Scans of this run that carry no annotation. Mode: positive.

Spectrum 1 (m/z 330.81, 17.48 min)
174.93 44
176.87 81
177.86 24
183.10 22
252.67 40
254.56 27
294.37 101
295.06 999
297.94 33
313.09 161

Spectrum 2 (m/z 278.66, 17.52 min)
148.94 352
160.62 61
166.15 38
170.74 61
204.64 999
218.73 25
233.09 317
236.24 195
254.63 106
260.91 146
264.78 90
268.26 61

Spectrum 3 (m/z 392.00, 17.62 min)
149.02 999
150.00 55
162.99 48
166.74 578
167.81 43
180.71 39
259.90 62
260.52 120
278.74 595
279.82 84
372.83 24

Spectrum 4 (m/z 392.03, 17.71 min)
112.68 40
148.39 22
149.04 999
150.09 37
163.07 31
166.73 503
168.01 31
180.78 26
260.59 140
261.57 24
278.70 589
279.72 43
388.25 20

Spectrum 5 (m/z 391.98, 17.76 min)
112.57 52
149.02 999
150.20 29
163.16 31
166.69 640
167.83 20
180.71 38
259.80 74
260.53 122
277.97 43
278.74 737
279.85 38
360.74 26
373.30 20

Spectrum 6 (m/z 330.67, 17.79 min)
98.90 248
185.02 137
199.92 71
202.95 162
212.87 45
244.70 88
254.85 33
261.35 252
284.85 40
294.99 999
298.97 72
306.34 51
312.74 592
313.79 72
315.73 58
326.21 86

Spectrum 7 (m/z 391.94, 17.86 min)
112.33 24
149.03 999
150.03 38
163.09 35
166.76 484
180.62 32
254.12 29
260.27 155
278.71 706
279.57 21

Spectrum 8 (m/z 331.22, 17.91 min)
174.59 26
176.77 82
184.95 96
225.00 59
226.89 41
252.74 42
254.54 20
260.16 39
263.87 31
270.99 56
277.13 84
284.79 21
295.04 999
302.50 168
304.29 197
305.30 30
313.01 314

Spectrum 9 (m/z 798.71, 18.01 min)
423.08 807
440.30 191
499.30 441
595.33 307
665.12 53
668.83 600
674.76 361
708.07 282
723.31 699
724.18 999
726.45 324
731.74 382
780.69 376

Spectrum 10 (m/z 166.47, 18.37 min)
71.85 55
120.03 165
134.70 999
148.97 313
150.92 28
151.54 21
152.59 973
166.68 448

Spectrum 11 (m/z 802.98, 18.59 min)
410.94 274
412.92 175
416.77 143
575.11 999
756.34 890
771.95 549
787.00 45

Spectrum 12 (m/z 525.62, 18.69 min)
319.66 94
328.17 230
390.12 466
412.64 643
437.58 323
444.99 356
450.79 133
464.24 126
476.90 999
495.92 29
507.19 181
507.86 525

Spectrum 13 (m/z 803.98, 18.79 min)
334.68 42
413.03 999
539.77 112
656.04 37
723.17 62
726.94 65
735.11 54
758.36 102
760.99 120
780.69 69
788.81 27

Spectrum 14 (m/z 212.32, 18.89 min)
72.78 197
91.12 235
149.74 250
152.97 310
168.88 217
170.79 347
174.41 89
176.62 165
177.30 447
179.91 147
194.16 616
194.91 999
202.91 136

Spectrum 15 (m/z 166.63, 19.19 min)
70.91 26
80.82 50
119.93 206
133.87 123
134.71 999
148.90 136
151.64 198
152.55 556
166.60 252

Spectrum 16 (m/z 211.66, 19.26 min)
96.71 95
122.85 36
148.96 999
149.87 67
152.75 155
154.61 140
164.69 63
174.95 39
183.04 101
192.95 157
193.88 36

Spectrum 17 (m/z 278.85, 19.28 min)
147.70 63
148.99 461
204.57 999
217.68 43
231.57 60
235.96 103
249.66 133
250.56 53
259.68 66
263.40 44
264.51 650
272.71 228
278.81 39

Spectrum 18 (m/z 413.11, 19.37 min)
186.92 30
188.66 85
232.73 29
244.90 21
277.47 33
300.32 155
300.98 999
302.05 113
310.33 42
331.73 60
356.17 51
367.82 37
382.43 32
388.61 43
394.74 22
396.86 49
398.14 20
404.51 49
413.06 523

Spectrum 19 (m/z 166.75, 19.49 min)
96.95 49
104.83 25
119.93 253
134.01 60
134.74 999
148.91 308
152.64 846
164.78 36
166.60 480

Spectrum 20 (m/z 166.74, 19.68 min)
119.98 158
134.74 999
138.82 26
148.82 133
151.68 40
152.60 468
166.39 199

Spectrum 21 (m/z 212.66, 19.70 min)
105.04 90
148.85 311
149.84 187
176.67 300
180.06 35
194.02 192
194.95 999
197.59 90
212.59 234

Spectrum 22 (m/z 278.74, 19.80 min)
148.91 866
153.13 45
166.65 364
170.66 91
171.94 171
176.83 84
204.50 999
214.92 381
236.02 166
253.89 142
262.12 248
263.73 407
264.54 354
266.61 98

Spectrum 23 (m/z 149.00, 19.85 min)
72.73 71
102.23 111
104.47 28
115.32 52
115.97 173
116.59 999
120.88 26
130.24 160
134.52 385

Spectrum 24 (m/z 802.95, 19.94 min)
401.15 424
496.49 857
577.33 310
623.02 220
685.22 163
719.70 303
723.37 55
783.48 999

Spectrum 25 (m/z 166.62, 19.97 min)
104.94 43
119.95 268
133.77 156
134.66 999
136.83 73
138.54 28
148.77 125
151.61 22
152.64 851
163.43 73
166.65 323

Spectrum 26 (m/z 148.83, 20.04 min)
85.23 51
101.91 30
102.67 32
105.21 38
116.01 197
116.66 999
129.84 74
134.53 276
148.68 299

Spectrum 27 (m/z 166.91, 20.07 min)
68.53 129
74.78 26
94.90 42
106.96 75
120.04 442
124.98 28
134.66 858
138.08 42
148.86 442
149.85 73
152.61 999
166.65 338

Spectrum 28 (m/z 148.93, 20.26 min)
85.01 56
92.94 38
101.87 42
107.09 70
116.71 999
130.03 28
133.52 103
134.50 278
146.41 50
148.84 97

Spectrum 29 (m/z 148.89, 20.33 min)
72.92 25
102.10 29
104.95 27
110.98 28
116.56 999
129.89 40
133.28 95
134.69 239

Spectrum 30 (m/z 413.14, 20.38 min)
188.61 154
300.90 999
301.96 208
310.74 43
313.28 96
362.02 28
368.90 41
380.83 58
400.34 80
409.85 38
413.11 656

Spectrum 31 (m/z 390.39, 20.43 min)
110.63 42
112.67 65
120.71 101
135.67 63
148.94 981
149.68 51
154.63 51
166.79 999
180.48 29
259.56 50
260.33 212
277.97 129
278.85 885
285.17 28
306.38 105
369.75 99
372.00 108

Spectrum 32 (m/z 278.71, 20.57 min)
134.02 56
148.99 999
149.81 22
166.59 696
180.22 35
180.85 24
182.77 23
200.51 40
204.63 717
221.96 41
242.49 30
246.84 63
260.80 87

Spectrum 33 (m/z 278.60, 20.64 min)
148.92 532
166.59 244
172.05 23
180.28 146
189.92 28
200.95 40
204.41 999
210.36 56
233.62 60
236.51 88
242.98 70
245.68 50
250.09 197
250.79 137
260.95 137
264.05 52
268.91 210
276.56 70
278.47 73

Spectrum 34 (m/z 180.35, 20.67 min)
90.81 109
112.77 136
134.92 74
149.00 32
162.82 999
165.62 137
166.40 95

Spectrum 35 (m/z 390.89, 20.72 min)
112.72 49
149.02 999
163.00 25
166.73 523
180.75 48
260.44 150
277.99 21
278.75 620

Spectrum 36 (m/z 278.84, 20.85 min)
148.94 563
166.57 168
180.89 23
194.95 31
203.71 25
204.63 999
243.51 31
246.64 25
249.74 28
250.81 41

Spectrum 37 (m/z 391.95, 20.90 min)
149.02 999
163.01 22
166.72 556
180.84 45
259.89 58
260.56 133
278.75 650

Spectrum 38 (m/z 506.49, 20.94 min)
173.00 329
185.00 551
259.05 216
273.14 32
276.29 235
294.71 314
325.25 62
368.68 90
393.93 117
395.23 999
408.26 184
411.57 318
419.94 607
461.18 288
462.77 832
470.73 73

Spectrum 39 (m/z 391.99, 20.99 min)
149.02 999
150.05 37
163.01 41
166.75 614
260.35 167
278.16 47
278.77 557
279.63 42

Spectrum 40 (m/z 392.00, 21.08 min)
149.01 999
150.20 41
162.93 43
166.74 504
180.87 51
260.41 176
278.72 683
279.81 40

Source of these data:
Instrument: LCQ Advantage
Treatment: taurolithocholic acid (TLCA)
Run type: medium control
Title: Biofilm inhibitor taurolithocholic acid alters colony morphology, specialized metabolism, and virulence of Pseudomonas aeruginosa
